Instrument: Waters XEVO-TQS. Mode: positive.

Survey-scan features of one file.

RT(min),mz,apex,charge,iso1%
0.10,170.970,2.5e6,-,-
0.12,159.257,4.1e6,-,-
0.12,159.897,3.0e6,-,-
0.12,131.991,2.8e6,-,-
0.13,165.657,3.2e6,-,-
0.13,129.174,2.6e6,-,-
0.13,166.809,2.5e6,-,-
0.13,116.245,2.5e6,-,-
0.13,99.924,2.2e6,-,-
0.17,96.916,2.8e6,-,-
0.17,131.735,2.8e6,-,-
0.17,129.814,1.9e6,-,-
0.18,183.195,3.3e6,-,-
0.18,113.237,2.4e6,-,-
0.20,143.383,2.9e6,-,-
0.20,112.021,2.3e6,-,-
0.22,148.504,3.0e6,-,-
0.22,144.664,2.6e6,-,-
0.22,138.519,2.1e6,-,-
0.23,165.913,3.1e6,-,-
0.25,55.888,3.8e6,-,-
0.25,112.789,3.3e6,-,-
0.25,139.031,2.8e6,-,-
0.25,200.860,2.6e6,-,-
0.25,130.902,2.5e6,-,-
0.25,130.006,2.5e6,-,-
0.25,279.266,2.4e6,-,-
0.27,144.792,3.0e6,-,-
0.27,60.561,3.0e6,-,-
0.27,184.859,2.8e6,-,-
0.27,166.105,2.6e6,-,-
0.27,73.426,2.4e6,-,-
0.28,182.683,4.0e6,-,-
0.28,138.903,3.4e6,-,-
0.28,125.910,2.7e6,-,-
0.28,132.119,2.4e6,-,-
0.30,126.038,2.7e6,-,-
0.30,166.169,1.8e6,-,-
0.32,256.865,3.3e6,-,-
0.32,55.696,3.0e6,-,-
0.32,100.052,2.8e6,-,-
0.32,132.247,2.7e6,-,-
0.32,177.434,2.6e6,-,-
0.32,113.173,2.3e6,-,-
0.33,115.541,3.7e6,-,-
0.33,144.152,3.0e6,-,-
0.33,182.619,2.5e6,-,-
0.33,184.923,2.3e6,-,-
0.33,185.051,2.2e6,-,-
0.33,155.928,2.0e6,-,-
0.35,143.896,4.0e6,-,-
0.35,55.632,3.5e6,-,-
0.35,256.609,3.2e6,-,-
0.35,170.842,2.8e6,-,-
0.35,112.725,2.5e6,-,-
0.35,159.321,2.2e6,-,-
0.35,131.735,2.1e6,-,-
0.37,165.977,3.9e6,-,-
0.37,143.639,3.3e6,-,-
0.37,166.809,2.4e6,-,-
0.38,98.260,3.1e6,-,-
0.38,161.369,2.6e6,-,-
0.38,55.888,2.5e6,-,-
0.38,97.172,2.2e6,-,-
0.40,170.906,3.1e6,-,-
0.40,61.137,2.0e6,-,-
0.42,184.283,3.6e6,-,-
0.42,84.755,3.4e6,-,-
0.42,143.191,3.3e6,-,-
0.42,148.440,2.7e6,-,-
0.42,165.721,2.7e6,-,-
0.43,143.960,3.3e6,-,-
0.43,130.134,2.9e6,-,-
0.43,84.499,2.6e6,-,-
0.43,144.856,2.4e6,-,-
0.45,87.699,3.8e6,-,-
0.45,278.434,3.4e6,-,-
0.45,87.635,3.3e6,-,-
0.45,97.492,3.0e6,-,-
0.45,256.481,2.7e6,-,-
0.45,88.211,2.6e6,-,-
0.45,185.115,1.8e6,-,-
0.47,60.881,4.1e6,-,-
0.47,256.737,3.4e6,-,-
0.47,165.657,2.9e6,-,-
0.47,160.409,2.8e6,-,-
0.47,112.661,2.7e6,-,-
0.47,97.236,2.6e6,-,-
0.47,219.230,2.1e6,-,-
0.47,60.561,2.0e6,-,-
0.47,167.129,1.9e6,-,-
0.48,116.373,3.8e6,-,-
0.48,279.010,3.8e6,-,-
0.48,113.109,3.4e6,-,-
0.48,183.131,2.6e6,-,-
0.48,99.988,2.6e6,-,-
0.48,96.724,2.5e6,-,-
0.48,105.812,2.3e6,-,-
0.48,129.750,2.0e6,-,-
0.50,56.144,2.7e6,-,-
